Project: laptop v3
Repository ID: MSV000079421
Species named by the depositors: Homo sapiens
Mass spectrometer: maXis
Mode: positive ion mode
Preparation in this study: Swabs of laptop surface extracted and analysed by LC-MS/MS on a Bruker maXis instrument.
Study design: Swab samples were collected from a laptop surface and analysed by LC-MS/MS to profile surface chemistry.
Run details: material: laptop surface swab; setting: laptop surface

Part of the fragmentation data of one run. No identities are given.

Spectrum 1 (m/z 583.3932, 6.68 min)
66.975 | 5.1
121.102 | 4.6
133.069 | 4.7
151.033 | 4.7
206.255 | 4.6
225.234 | 5.0
245.127 | 4.6
285.142 | 4.6
315.177 | 4.5
492.380 | 4.6
563.380 | 4.6
580.383 | 6.9
581.366 | 19.3
583.390 | 100.0

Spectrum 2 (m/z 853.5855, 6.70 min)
175.061 | 3.3
184.070 | 8.4
245.189 | 3.6
303.157 | 2.7
305.133 | 2.7
333.204 | 3.0
349.284 | 3.2
432.753 | 3.0
448.320 | 2.8
663.397 | 2.8
807.995 | 3.0
850.525 | 4.5
851.534 | 9.9
853.585 | 100.0

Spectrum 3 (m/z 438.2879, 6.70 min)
111.078 | 7.4
151.074 | 8.9
171.059 | 8.9
182.117 | 9.3
187.119 | 7.4
231.136 | 9.7
289.263 | 7.4
303.160 | 7.4
328.751 | 9.7
345.134 | 7.4
406.737 | 7.7
420.339 | 8.1
435.314 | 8.4
438.289 | 100.0

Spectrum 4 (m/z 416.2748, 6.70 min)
88.882 | 7.0
95.087 | 7.2
133.108 | 7.8
146.101 | 7.8
161.057 | 7.5
164.152 | 8.2
197.134 | 7.0
223.968 | 7.2
250.259 | 8.6
293.023 | 8.2
350.195 | 7.8
383.106 | 7.3
414.277 | 8.9
416.276 | 100.0

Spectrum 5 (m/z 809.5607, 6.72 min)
159.114 | 2.2
184.075 | 7.4
211.089 | 2.8
214.794 | 1.8
227.132 | 1.8
337.210 | 1.8
397.261 | 2.5
599.353 | 1.9
805.487 | 2.5
806.553 | 2.9
806.766 | 2.0
807.504 | 3.4
807.545 | 3.8
809.560 | 100.0

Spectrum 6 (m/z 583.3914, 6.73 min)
57.031 | 3.2
139.087 | 3.6
151.843 | 3.1
177.781 | 3.6
209.083 | 3.5
221.151 | 3.5
245.180 | 3.2
253.101 | 3.2
254.035 | 3.2
350.203 | 3.4
409.742 | 4.1
418.230 | 3.5
581.381 | 15.3
583.390 | 100.0

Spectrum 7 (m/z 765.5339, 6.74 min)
125.094 | 1.3
171.111 | 1.0
211.092 | 1.6
212.884 | 1.1
249.195 | 1.0
265.187 | 1.0
373.207 | 1.1
421.224 | 1.4
573.301 | 1.0
579.330 | 1.1
678.993 | 1.1
762.454 | 1.3
763.496 | 1.8
765.533 | 100.0

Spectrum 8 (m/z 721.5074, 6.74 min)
102.092 | 0.7
149.097 | 1.0
193.126 | 1.0
254.146 | 0.7
263.154 | 0.8
465.331 | 2.8
535.343 | 0.8
535.355 | 0.8
718.435 | 0.7
718.475 | 0.9
718.485 | 0.9
719.305 | 0.8
719.451 | 2.6
721.508 | 100.0

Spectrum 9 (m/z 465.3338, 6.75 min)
145.105 | 6.7
157.097 | 6.9
159.122 | 16.0
223.120 | 6.7
247.173 | 7.2
267.270 | 7.2
269.233 | 7.2
300.862 | 7.9
327.199 | 8.4
339.260 | 7.4
379.224 | 8.0
409.340 | 11.3
463.332 | 10.6
465.335 | 100.0

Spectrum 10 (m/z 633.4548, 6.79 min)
242.200 | 0.6
251.055 | 0.7
315.160 | 0.7
317.174 | 0.7
333.167 | 1.6
335.181 | 1.1
339.170 | 0.6
349.264 | 0.7
448.282 | 0.9
475.325 | 0.7
613.410 | 0.8
630.407 | 1.0
631.415 | 4.4
633.455 | 100.0

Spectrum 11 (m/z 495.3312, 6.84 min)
98.966 | 12.3
137.127 | 11.6
151.084 | 12.3
165.072 | 12.1
179.109 | 10.9
183.067 | 12.1
213.131 | 10.9
222.085 | 11.6
301.131 | 13.2
333.364 | 12.1
414.303 | 10.9
451.276 | 12.5
493.351 | 22.5
495.330 | 100.0

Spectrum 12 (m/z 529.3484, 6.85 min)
105.068 | 15.0
133.103 | 23.2
135.076 | 16.4
142.075 | 15.0
209.118 | 17.2
233.116 | 100.0
313.217 | 16.4
319.227 | 68.3
335.225 | 14.5
429.327 | 20.8
487.379 | 18.8
526.334 | 16.7
527.344 | 29.2
529.351 | 34.7
